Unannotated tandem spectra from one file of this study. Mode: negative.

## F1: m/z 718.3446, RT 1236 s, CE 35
{"Mz": [675.3499, 650.2211, 543.1328, 504.2233, 466.2520, 465.2483, 445.1497, 406.1219, 405.1184], "i": [5, 9, 7, 12, 9, 15, 5, 13, 100]}

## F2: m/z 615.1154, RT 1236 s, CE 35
{"Mz": [440.0861, 439.0824, 405.1183, 385.0206, 343.0100, 323.0202, 269.0098, 187.0066], "i": [14, 100, 5, 47, 8, 8, 11, 58]}

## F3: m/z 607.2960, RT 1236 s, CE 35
{"Mz": [562.2890, 561.2855, 539.3011, 405.3050], "i": [24, 100, 10, 6]}

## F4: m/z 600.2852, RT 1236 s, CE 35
{"Mz": [572.0290, 564.2508, 564.1660, 563.2461, 555.1697, 555.0191, 554.0177, 543.2087, 541.2639, 540.9475, 533.2942, 533.2357, 532.2857, 532.2229, 521.1658, 481.2795, 481.2437, 480.2781, 480.2341, 464.3016, 425.1252, 425.0903, 424.2767, 424.1774, 423.2748, 416.0870, 397.2045, 395.0357, 379.1944, 371.0046, 257.0791, 187.0067], "i": [10, 10, 6, 12, 7, 10, 62, 4, 7, 5, 6, 9, 13, 6, 9, 7, 100, 30, 15, 6, 6, 7, 7, 5, 14, 4, 5, 4, 6, 5, 5, 17]}

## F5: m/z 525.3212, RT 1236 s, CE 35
{"Mz": [508.3116, 507.3082, 507.2712, 507.1423, 489.2954, 466.2974, 465.2937, 457.2496, 457.1621, 449.2977, 445.3029, 419.2848, 415.2890, 407.2835, 401.2721, 389.2714, 373.2748, 361.2740, 350.2762, 350.2400, 349.2726, 349.2356, 349.2012, 347.2571, 331.2606, 329.2448, 313.2481, 289.2464, 193.0554, 175.0431, 157.0306], "i": [19, 100, 7, 4, 10, 10, 47, 7, 10, 15, 5, 8, 6, 12, 9, 14, 8, 16, 15, 8, 84, 45, 12, 19, 22, 21, 4, 7, 7, 11, 6]}

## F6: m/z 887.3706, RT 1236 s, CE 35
{"Mz": [482.2467, 481.2433, 480.2313, 479.2281, 405.1185], "i": [13, 100, 6, 4, 23]}

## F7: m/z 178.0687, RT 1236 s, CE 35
{"Mz": [133.9692, 133.9648], "i": [45, 100]}

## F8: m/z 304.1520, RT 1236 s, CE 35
{"Mz": [285.1982, 225.0987, 175.0969, 174.9732, 162.0388, 128.0479], "i": [4, 5, 16, 10, 100, 39]}

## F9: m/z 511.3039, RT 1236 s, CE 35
{"Mz": [336.2593, 335.2555], "i": [17, 100]}

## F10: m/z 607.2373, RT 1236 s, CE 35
{"Mz": [566.3325, 562.2340, 561.2310, 539.2483, 405.2639], "i": [8, 22, 100, 10, 50]}

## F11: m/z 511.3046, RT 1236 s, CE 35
{"Mz": [336.2601, 335.2563], "i": [17, 100]}

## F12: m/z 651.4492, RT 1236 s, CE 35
{"Mz": [633.4369, 610.4377, 609.4341, 608.2511, 593.2257, 584.2278, 583.3670, 583.2264, 577.4126, 577.2527, 576.4091, 562.2887, 561.2855, 540.3052, 539.3022, 475.2271, 475.1883, 475.1497, 448.3510, 391.3246, 325.1619, 317.0151, 202.0938], "i": [8, 7, 28, 8, 23, 7, 7, 23, 26, 11, 97, 35, 100, 11, 21, 10, 7, 5, 21, 15, 8, 6, 11]}

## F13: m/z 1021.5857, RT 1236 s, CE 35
{"Mz": [540.2947, 539.2909], "i": [21, 100]}

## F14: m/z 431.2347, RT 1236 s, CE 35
{"Mz": [414.2278, 413.2578, 413.2222, 387.2401, 387.1350, 385.0596, 369.2288, 350.2315, 274.9775, 256.1899, 255.1862, 255.1275, 237.1740, 193.1799, 193.0555, 175.0432, 157.0310, 113.0370], "i": [5, 6, 30, 5, 13, 10, 6, 4, 9, 11, 100, 5, 10, 6, 44, 32, 4, 9]}

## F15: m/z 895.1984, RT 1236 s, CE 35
{"Mz": [850.1941, 849.1914, 789.1704, 730.1523, 729.1493, 720.1682, 719.3315, 719.1649, 718.3270, 691.1708, 674.1617, 673.1594, 619.0973, 613.1383, 611.1601, 575.1079, 569.1486, 557.1483, 543.1330, 517.0657, 515.0871, 489.1738, 489.1344, 489.0717, 488.1327, 466.2510, 461.0760, 457.0445, 455.0650, 443.0651, 413.0549, 401.0549, 399.0757, 387.0764, 357.0654, 327.0546], "i": [12, 52, 16, 10, 45, 21, 8, 100, 44, 9, 11, 59, 9, 20, 13, 12, 13, 21, 52, 41, 9, 62, 12, 8, 11, 8, 23, 13, 10, 19, 12, 80, 43, 8, 8, 23]}

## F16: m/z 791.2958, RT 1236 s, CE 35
{"Mz": [615.2411, 386.1720, 385.1685], "i": [8, 11, 100]}

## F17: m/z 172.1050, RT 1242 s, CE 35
{"Mz": [156.9829, 156.0360, 127.0632], "i": [58, 100, 4]}

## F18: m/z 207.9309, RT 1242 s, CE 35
{"Mz": [164.0791, 163.9411, 163.1125, 163.0761, 162.9826, 145.9305, 122.0370, 117.9356, 101.9407], "i": [9, 7, 4, 72, 10, 100, 5, 4, 12]}

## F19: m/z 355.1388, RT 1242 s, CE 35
{"Mz": [337.2011, 337.1649, 327.1217, 312.1247, 311.2213, 311.1860, 311.0946, 310.1084, 295.1186, 293.2119, 293.1752, 287.8715, 275.0924, 275.0557, 269.1386, 251.1288, 241.1454, 233.0722, 207.1384, 113.0236, 112.9851], "i": [23, 23, 10, 8, 18, 21, 4, 7, 9, 6, 12, 5, 11, 7, 14, 9, 9, 5, 6, 4, 100]}

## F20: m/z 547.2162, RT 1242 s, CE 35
{"Mz": [503.2255, 502.2133, 501.2097, 480.2309, 479.2274, 479.1914, 371.2427], "i": [12, 14, 90, 20, 100, 10, 4]}

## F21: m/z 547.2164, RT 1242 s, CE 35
{"Mz": [480.1436, 479.1896], "i": [19, 100]}

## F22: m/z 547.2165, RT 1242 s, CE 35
{"Mz": [480.1452, 479.1675], "i": [20, 100]}

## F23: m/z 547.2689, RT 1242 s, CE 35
{"Mz": [480.1440, 479.1809], "i": [24, 100]}

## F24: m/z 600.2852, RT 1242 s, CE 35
{"Mz": [583.1993, 582.3348, 582.1946, 582.1304, 581.3356, 564.2528, 564.1853, 563.2475, 557.2205, 556.2153, 555.0451, 554.1980, 537.0361, 533.3014, 533.2380, 533.1993, 532.3147, 532.2192, 503.1897, 481.2816, 481.2438, 481.2060, 480.2784, 480.2344, 423.2740, 400.1217, 397.2056, 383.1135, 382.1112, 379.1945, 356.1322, 339.1239, 338.1214, 331.1761, 245.0482, 187.0064], "i": [25, 8, 54, 9, 19, 12, 11, 8, 27, 100, 10, 18, 6, 7, 26, 7, 33, 9, 16, 10, 23, 9, 41, 8, 7, 31, 7, 8, 41, 7, 20, 8, 30, 14, 6, 11]}

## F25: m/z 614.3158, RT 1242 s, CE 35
{"Mz": [596.4062, 595.4016, 570.1768, 569.1706, 568.2224, 553.3850, 547.2611, 535.2264, 501.2509, 495.3727, 479.2676, 439.1424, 439.1088, 438.3295, 438.1952, 437.3622, 437.3269, 419.3144], "i": [15, 36, 11, 19, 4, 7, 100, 26, 8, 5, 58, 54, 5, 24, 7, 6, 50, 6]}

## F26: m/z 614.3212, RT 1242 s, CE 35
{"Mz": [596.4096, 595.4064, 579.2420, 570.1824, 569.1744, 568.2989, 568.1687, 568.0510, 553.3898, 547.2668, 547.1889, 546.1893, 535.2337, 535.1934, 535.1570, 535.0999, 534.2195, 534.0955, 518.2667, 501.2558, 479.2731, 479.2341, 439.2393, 439.1477, 439.1118, 438.3285, 438.2339, 438.1993, 438.1344, 437.3682, 437.3315, 248.1200], "i": [23, 36, 6, 8, 13, 11, 4, 4, 8, 100, 5, 7, 14, 20, 10, 7, 8, 24, 4, 4, 35, 7, 17, 35, 38, 19, 5, 12, 10, 7, 19, 6]}

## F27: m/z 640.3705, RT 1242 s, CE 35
{"Mz": [595.3668, 594.3636, 593.3521, 464.3011], "i": [24, 100, 5, 10]}

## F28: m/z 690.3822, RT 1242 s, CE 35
{"Mz": [515.1782, 514.2720], "i": [25, 100]}

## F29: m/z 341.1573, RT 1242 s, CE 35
{"Mz": [323.2174, 297.2358, 279.2237, 261.1504, 261.1041, 193.0542, 175.0421, 166.1119, 165.1084, 114.0392, 113.0357, 95.0235], "i": [25, 9, 7, 26, 10, 6, 76, 5, 59, 4, 100, 5]}

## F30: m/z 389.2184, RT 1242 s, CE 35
{"Mz": [372.2099, 371.2058, 345.2246, 329.1917, 327.2120, 214.1736, 213.1700, 193.0538, 175.0416, 157.0293, 113.0353], "i": [6, 44, 28, 9, 9, 10, 100, 22, 22, 7, 14]}

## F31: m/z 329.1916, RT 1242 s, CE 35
{"Mz": [312.1825, 311.2520, 311.2146, 311.1790, 269.1647, 249.1003, 211.1537, 207.1583, 201.1322, 175.0411, 157.0288, 129.0312, 113.0348], "i": [10, 7, 6, 100, 7, 8, 5, 5, 4, 6, 20, 11, 35]}

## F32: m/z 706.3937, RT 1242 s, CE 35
{"Mz": [594.3364, 593.3334, 549.3438], "i": [22, 100, 7]}

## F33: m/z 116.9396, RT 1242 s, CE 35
{"Mz": [99.0179, 98.0335, 74.0315, 73.0363, 71.0566, 71.0202, 59.0192], "i": [29, 18, 25, 100, 8, 9, 6]}

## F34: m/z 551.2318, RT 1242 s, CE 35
{"Mz": [533.2374, 516.0838, 506.3573, 506.2443, 505.2407, 505.1381, 484.2623, 483.2586, 482.2468, 376.2146, 375.2172, 375.1803, 374.2000, 188.0102, 187.0065], "i": [11, 6, 5, 6, 13, 14, 13, 68, 9, 18, 4, 6, 7, 5, 100]}

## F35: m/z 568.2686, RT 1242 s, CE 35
{"Mz": [523.2650, 522.2622, 500.2803], "i": [25, 100, 12]}

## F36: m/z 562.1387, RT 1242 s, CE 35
{"Mz": [520.1275, 503.1199, 502.1170, 458.1271, 354.0647], "i": [5, 19, 100, 4, 26]}

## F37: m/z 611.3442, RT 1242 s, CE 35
{"Mz": [594.3363, 593.3324, 566.2052, 565.2532, 565.1963, 553.3009, 551.3223, 543.2126, 436.2373, 435.3106, 433.2956, 408.2831, 407.2797, 384.2653, 308.1694, 307.1659, 263.1761, 259.1812], "i": [10, 46, 7, 6, 32, 12, 6, 4, 11, 8, 4, 10, 20, 9, 11, 100, 8, 11]}

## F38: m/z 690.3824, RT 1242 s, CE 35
{"Mz": [515.3372, 514.3337], "i": [22, 100]}

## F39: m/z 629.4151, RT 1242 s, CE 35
{"Mz": [612.4053, 611.4016, 570.3911, 569.3876, 512.3801, 511.3772, 453.3666, 433.3386, 421.3376], "i": [24, 100, 5, 20, 4, 16, 8, 6, 12]}

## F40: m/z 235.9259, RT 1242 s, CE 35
{"Mz": [217.0865, 180.0424, 145.9304, 101.9406], "i": [5, 8, 100, 18]}
